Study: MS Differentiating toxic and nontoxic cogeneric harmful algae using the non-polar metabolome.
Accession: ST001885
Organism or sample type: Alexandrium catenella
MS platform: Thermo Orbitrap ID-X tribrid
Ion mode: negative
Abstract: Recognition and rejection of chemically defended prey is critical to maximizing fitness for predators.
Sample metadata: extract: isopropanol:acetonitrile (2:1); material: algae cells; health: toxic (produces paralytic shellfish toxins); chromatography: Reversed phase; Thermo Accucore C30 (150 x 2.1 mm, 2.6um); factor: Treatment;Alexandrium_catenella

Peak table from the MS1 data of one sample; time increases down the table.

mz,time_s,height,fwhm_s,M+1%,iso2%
1670.208,234,1.1e5,3,136,70
1772.226,234,9.6e4,3,129,81
926.620,234,8.4e4,3,78,-
983.503,235,5.1e5,4,69,19
772.558,235,4.9e5,4,50,14
639.495,235,4.5e5,4,50,-
669.450,235,4.2e5,11,45,-
808.558,235,1.3e5,5,55,-
637.516,235,1.1e5,4,66,-
401.005,235,8.7e4,10,-,-
765.488,235,3.6e5,5,-,-
631.334,235,3.2e5,4,19,-
736.493,235,9.3e4,3,-,-
770.579,236,2.0e5,5,47,-
664.440,236,1.9e5,3,-,-
817.515,236,1.6e5,4,46,-
821.534,236,1.0e5,2,-,-
1043.561,236,4.9e5,5,78,27
795.527,236,4.0e5,4,47,17
862.626,236,2.8e5,4,49,-
793.514,236,2.2e5,5,59,74
747.501,236,2.0e5,3,-,-
1615.129,236,1.5e5,3,101,-
710.431,236,9.8e4,2,-,-
687.472,237,4.3e5,5,42,27
788.545,237,3.9e5,4,56,-
1560.027,237,2.2e5,3,80,46
915.457,237,1.9e5,2,50,-
756.563,237,1.6e5,4,52,-
671.510,237,1.5e5,5,58,-
714.491,237,1.2e5,4,-,-
469.402,237,1.1e5,4,-,-
1014.516,237,9.7e4,3,-,-
1013.513,237,8.6e4,4,-,-
1123.664,237,4.1e5,4,79,30
1632.071,237,3.2e5,4,110,55
644.489,237,2.3e5,4,43,-
851.508,237,1.9e5,3,49,-
1780.145,237,1.6e5,3,124,71
231.932,237,1.5e5,6,-,-
929.525,237,1.4e5,3,91,-
999.582,237,9.5e4,3,-,-
951.507,237,9.0e4,4,77,-
1077.599,238,2.1e5,4,58,-
966.668,238,1.2e5,3,-,-
597.452,238,9.6e4,5,-,-
798.538,238,8.9e4,4,-,-
1239.972,239,2.9e5,3,82,37
996.658,239,2.0e5,5,95,35
933.575,239,1.5e5,4,63,-
772.513,239,9.2e4,4,-,-
697.526,239,1.6e5,4,34,-
786.529,239,1.2e5,4,61,-
750.552,239,1.1e5,4,-,-
1592.077,239,1.0e5,3,102,-
883.848,240,4.2e5,4,64,23
159.975,240,2.4e5,6,-,-
691.490,240,1.4e5,7,47,-
981.487,240,1.3e5,4,87,-
156.981,240,1.3e5,6,-,-
769.547,240,1.2e5,3,-,-
581.420,240,9.1e4,4,-,-
910.538,240,8.8e4,3,-,-
486.428,240,2.8e5,5,37,-
889.530,240,2.3e5,4,58,-
811.514,240,1.8e5,4,66,38
712.492,240,1.8e5,5,50,-
935.520,240,1.2e5,4,47,-
623.536,241,4.0e5,5,42,-
1409.959,241,3.5e5,4,84,61
1035.627,241,1.9e5,4,44,-
949.570,241,1.3e5,3,43,-
917.544,241,2.7e5,5,65,-
911.482,241,1.6e5,4,69,-
719.466,241,1.2e5,9,52,-
250.995,241,1.0e5,12,-,-
829.547,241,1.0e5,5,53,-
483.009,241,8.8e4,47,-,-
850.569,242,1.8e5,4,-,-
875.562,242,1.1e5,4,-,-
839.514,242,1.1e5,3,-,-
889.577,243,1.9e5,4,72,-
1173.762,243,1.6e5,4,74,-
896.626,243,1.1e5,3,-,-
931.582,243,9.6e4,5,-,-
537.018,243,9.5e4,33,-,-
602.479,244,1.1e5,4,-,-
561.419,244,9.2e4,3,-,-
549.526,244,2.9e5,5,44,-
765.483,245,2.7e5,3,-,-
1221.783,245,1.7e5,4,88,30
910.561,245,9.6e4,6,57,-
797.516,245,2.2e5,4,25,-
1593.111,245,1.4e5,5,104,73
218.989,245,9.2e4,15,-,-
977.637,245,8.4e4,8,-,-
1381.006,246,3.8e5,4,80,33
882.559,246,3.1e5,4,42,-
700.477,246,2.5e5,8,44,-
796.594,246,2.2e5,4,61,-
649.480,246,1.6e5,6,41,-
815.495,246,1.5e5,4,-,-
1610.019,246,1.3e5,4,79,-
1448.034,246,1.2e5,3,94,52
625.461,246,9.9e4,6,-,-
701.500,246,8.3e4,3,-,-
1041.545,246,1.6e5,8,70,-
667.527,246,1.4e5,5,-,-
1059.556,246,1.4e5,3,73,-
995.632,246,1.4e5,4,65,-
933.575,246,1.2e5,3,-,-
1048.504,246,1.1e5,4,90,-
668.530,246,1.0e5,3,-,-
661.468,246,9.5e4,4,-,-
195.811,247,5.0e5,4,-,-
971.503,247,4.5e5,3,68,-
689.488,247,3.3e5,5,43,-
199.805,247,3.3e5,4,-,-
674.476,247,3.1e5,5,47,-
731.489,247,2.9e5,4,55,-
495.454,247,2.6e5,5,44,-
170.833,247,2.3e5,4,-,-
963.603,247,1.8e5,18,92,-
173.435,247,1.4e5,7,-,-
651.532,247,1.3e5,5,43,-
929.490,247,1.3e5,5,-,-
991.581,247,1.3e5,6,59,-
915.513,247,1.2e5,4,81,-
1000.537,247,9.8e4,9,-,-
873.538,247,9.1e4,3,-,-
745.482,247,8.6e4,9,-,-
1009.591,247,3.5e5,4,84,23
775.497,247,3.3e5,3,53,-
172.830,247,1.9e5,3,-,-
1151.956,247,1.8e5,3,69,-
168.836,247,1.7e5,4,-,-
200.859,247,1.3e5,5,-,-
935.554,247,1.2e5,4,-,-
551.034,247,1.1e5,20,-,-
774.500,247,8.9e4,2,-,-
417.000,247,8.8e4,4,-,-
1571.055,248,3.1e5,3,98,73
1059.592,248,1.8e5,3,98,-
852.548,248,1.5e5,6,53,-
937.587,248,1.3e5,6,-,-
600.440,248,1.3e5,3,-,-
746.467,249,2.6e5,8,-,-
892.540,249,1.6e5,3,84,49
880.550,249,1.1e5,6,47,-
889.529,249,9.9e4,7,-,-
814.525,249,2.1e5,4,-,-
938.531,249,1.8e5,4,54,-
999.534,249,1.5e5,7,-,-
1342.004,249,1.0e5,3,-,-
665.042,249,8.6e4,21,-,-
825.546,250,4.0e5,4,23,-
812.509,250,2.6e5,4,55,21
1600.079,250,2.6e5,3,111,49
817.548,250,1.5e5,5,-,-
1597.070,250,1.0e5,3,127,92
890.525,250,5.2e5,4,50,-
936.515,250,2.9e5,4,61,-
728.507,250,2.8e5,6,48,-
776.532,250,2.6e5,3,51,-
1125.714,250,2.1e5,5,61,-
678.456,250,1.1e5,4,-,-
823.499,250,1.0e5,9,-,-
268.986,251,9.4e4,112,-,-
887.518,251,8.9e4,6,-,-
858.610,251,8.7e4,4,-,-
852.585,251,1.1e5,4,-,-
958.512,251,8.9e4,7,-,-
351.008,252,1.1e5,20,-,-
861.560,252,1.9e5,6,46,-
906.556,252,1.2e5,5,70,-
583.414,252,1.1e5,4,-,-
665.511,252,1.1e5,7,-,-
1588.115,252,8.9e4,2,-,-
1000.635,252,8.6e4,4,55,-
724.573,253,5.3e5,4,41,-
800.545,253,3.0e5,4,46,38
764.568,253,2.9e5,4,47,-
924.551,253,1.9e5,4,64,-
952.546,253,9.2e4,3,75,-
792.561,254,2.7e5,4,48,-
838.550,254,1.7e5,4,74,-
714.544,254,9.3e4,4,-,-
620.489,254,3.2e5,4,43,-
688.477,254,1.2e5,4,-,-
946.549,254,1.2e5,4,69,-
832.616,255,4.4e5,4,50,-
908.611,255,2.0e5,5,73,27
495.454,255,1.9e5,4,29,-
711.484,255,1.5e5,9,70,-
917.544,255,3.2e5,6,54,-
846.610,255,2.5e5,4,67,-
259.002,255,1.6e5,34,-,-
675.465,256,2.9e5,4,56,19
758.579,256,2.0e5,4,52,-
821.467,256,1.4e5,5,60,-
707.489,256,1.4e5,4,42,-
236.996,256,9.8e4,19,-,-
751.496,256,3.7e5,4,49,17
787.514,256,3.3e5,4,-,-
911.520,256,2.5e5,5,67,-
828.621,256,2.3e5,4,56,-
609.484,256,2.0e5,6,45,-
849.514,256,1.4e5,9,-,-
810.538,256,1.2e5,3,67,-
610.505,256,1.1e5,4,-,-
789.511,256,1.1e5,4,62,-
750.500,256,1.0e5,3,-,-
593.082,256,8.9e4,14,-,-
1043.560,256,8.8e4,4,104,-
674.468,256,8.4e4,4,-,-
1241.724,257,1.5e5,3,67,-
1466.973,257,9.8e4,25,-,-
1041.545,257,1.8e5,8,-,-
332.998,257,1.1e5,80,-,-
814.533,257,9.8e4,4,-,-
872.554,257,8.7e4,4,-,-
1355.720,258,3.0e5,5,71,27
806.543,258,2.2e5,4,55,-
844.535,258,1.5e5,4,-,-
1121.334,258,1.0e5,4,-,-
922.551,259,5.1e5,4,51,-
688.492,259,4.8e5,6,50,-
663.495,259,2.9e5,6,38,-
968.541,259,2.4e5,5,52,-
758.488,259,1.4e5,4,-,-
681.542,259,1.4e5,7,-,-
1003.652,259,1.4e5,5,56,-
666.456,259,1.0e5,5,-,-
874.530,259,9.8e4,4,74,-
341.004,259,1.9e5,18,-,-
945.577,259,8.9e4,3,-,-
305.023,259,8.8e4,22,-,-
699.516,260,2.6e5,5,47,-
866.600,260,2.3e5,4,73,-
813.494,260,1.7e5,4,55,-
521.470,260,1.6e5,7,32,-
769.547,260,1.5e5,6,47,-
611.453,260,1.4e5,7,-,-
194.989,260,8.9e4,21,-,-
866.564,260,1.7e5,5,56,-
767.504,260,1.7e5,4,54,-
241.011,260,1.0e5,13,-,-
755.532,261,1.6e5,5,47,-
1042.548,261,1.5e5,8,-,-
337.029,261,1.1e5,18,-,-
633.485,261,3.6e5,4,41,-
669.461,261,1.2e5,3,-,-
869.499,262,1.7e5,3,64,-
839.510,262,1.0e5,5,62,-
299.099,262,4.0e5,16,13,-
933.539,262,3.1e5,6,67,24
743.532,262,2.5e5,5,45,-
852.585,262,2.5e5,4,50,-
383.353,262,2.3e5,13,-,-
212.911,262,1.3e5,12,-,-
849.535,262,1.3e5,3,43,-
405.071,262,1.2e5,4,-,-
449.023,262,9.2e4,11,-,-
401.005,262,9.1e4,14,-,-
611.033,262,9.0e4,21,-,-
200.859,262,8.7e4,9,-,-
835.539,262,8.6e4,4,-,-
916.583,263,5.1e5,5,56,-
800.516,263,3.8e5,4,-,-
293.176,263,2.7e5,8,-,-
345.104,263,2.2e5,17,-,-
774.496,263,8.5e4,3,-,-
564.463,264,3.2e5,4,38,-
725.532,264,3.1e5,5,42,-
719.452,264,2.4e5,4,-,-
525.454,264,1.4e5,4,-,-
248.961,264,1.2e5,7,-,-
218.989,264,9.5e4,32,-,-
981.487,264,8.6e4,4,-,-
836.581,264,3.4e5,4,47,-
1167.987,264,2.2e5,3,108,41
915.546,264,1.7e5,8,64,-
341.145,264,1.1e5,18,-,-
483.454,264,1.1e5,7,-,-
531.027,264,8.8e4,25,-,-
633.035,264,8.5e4,24,-,-
650.468,265,5.0e5,3,28,-
660.501,265,4.0e5,4,47,31
746.488,265,3.4e5,8,42,-
766.505,265,1.3e5,3,-,-
734.431,265,1.2e5,2,-,-
821.534,265,1.2e5,3,66,-
770.480,265,1.1e5,4,-,-
784.496,265,1.0e5,3,-,-
367.264,265,1.0e5,4,-,-
1185.994,265,2.7e5,3,78,39
774.479,265,1.3e5,4,-,-
676.492,265,1.1e5,5,-,-
731.522,265,1.0e5,3,-,-
883.493,265,9.9e4,7,-,-
642.490,265,8.9e4,4,-,-
876.551,266,2.9e5,6,58,-
772.522,266,2.9e5,4,-,-
1043.561,266,1.8e5,8,79,-
1099.663,266,1.1e5,3,54,-
997.519,266,1.1e5,3,62,-
597.017,266,8.9e4,17,-,-
910.590,266,8.6e4,4,-,-
815.506,266,3.8e5,6,-,-
636.277,266,2.2e5,3,-,-
192.989,266,1.4e5,15,-,-
985.519,267,3.2e5,7,66,24
689.511,267,1.8e5,6,47,-
724.402,267,1.1e5,5,-,-
767.532,267,1.9e5,6,50,-
688.425,268,2.8e5,3,48,-
1213.984,268,2.2e5,5,99,33
706.436,268,1.7e5,4,35,30
736.550,268,9.5e4,4,-,-
1548.075,269,2.8e5,3,83,50
1522.060,269,2.4e5,4,77,53
1074.781,269,2.0e5,2,86,-
762.529,269,1.3e5,6,61,-
1576.094,269,1.2e5,3,106,-
901.549,269,1.2e5,8,-,-
978.640,269,1.0e5,19,75,-
802.560,269,1.0e5,12,-,-
837.529,269,3.5e5,3,60,41
485.274,269,3.3e5,3,-,-
816.509,269,1.8e5,6,-,-
909.509,269,1.6e5,5,54,-
765.483,269,1.4e5,3,-,-
439.252,269,1.4e5,3,-,-
231.932,269,1.4e5,5,-,-
965.418,269,1.3e5,3,-,-
170.833,269,1.2e5,4,-,-
1193.668,269,1.2e5,4,75,-
859.561,269,9.3e4,4,-,-
863.545,270,4.0e5,3,67,29
819.530,270,3.7e5,4,72,28
1080.634,270,2.3e5,4,97,40
1017.650,270,2.1e5,14,101,-
173.435,270,1.8e5,4,-,-
1342.024,270,1.7e5,3,-,-
590.445,270,1.6e5,4,31,-
959.626,270,1.5e5,14,-,-
1341.021,270,1.3e5,3,-,-
529.281,270,1.2e5,3,-,-
937.587,270,1.2e5,4,87,-
1133.788,270,1.1e5,6,88,-
1117.682,270,9.5e4,6,-,-
1602.107,270,9.4e4,2,-,-
367.003,270,8.4e4,6,-,-
666.404,270,4.3e5,3,31,-
602.455,270,3.8e5,3,41,50
844.595,270,1.8e5,5,-,-
843.561,270,1.5e5,3,51,-
977.637,270,1.5e5,7,-,-
629.474,270,1.3e5,3,-,-
701.547,270,9.9e4,4,-,-
811.464,270,9.7e4,5,-,-
1067.633,271,5.3e5,4,74,29
1155.987,271,4.6e5,3,66,26
991.634,271,2.7e5,6,61,28
523.359,271,2.3e5,4,32,-
159.975,271,2.2e5,4,-,-
505.351,271,2.2e5,3,-,-
964.606,271,2.1e5,3,75,-
963.603,271,2.0e5,6,-,-
917.618,271,2.0e5,4,40,-
737.498,271,1.7e5,4,-,-
731.558,271,1.7e5,3,-,-
967.634,271,1.3e5,6,84,-
941.561,271,1.2e5,5,67,-
1001.550,271,1.1e5,3,51,-
522.363,271,1.1e5,4,-,-
674.465,271,1.1e5,5,-,-
771.451,271,4.0e5,3,48,-
679.433,271,3.1e5,4,53,-
739.516,271,3.0e5,3,43,-
933.539,271,1.6e5,4,72,-
862.597,271,1.6e5,6,49,-
680.472,271,1.5e5,3,-,-
991.581,271,1.4e5,4,56,-
933.611,271,1.2e5,8,53,-
549.359,271,1.1e5,3,-,-
649.614,271,9.8e4,5,-,-
634.466,272,1.3e5,5,32,-
966.622,272,1.3e5,6,-,-
1700.254,272,1.2e5,3,-,-
1485.101,272,1.0e5,3,87,-
840.582,272,1.5e5,4,50,-
769.468,272,1.3e5,6,-,-
1104.794,272,1.2e5,4,57,-
1008.601,272,1.2e5,4,50,-
351.008,272,9.4e4,7,-,-
831.543,272,9.4e4,14,-,-
368.999,272,9.0e4,20,-,-
280.983,272,8.8e4,82,-,-
1178.955,273,2.5e5,4,72,44
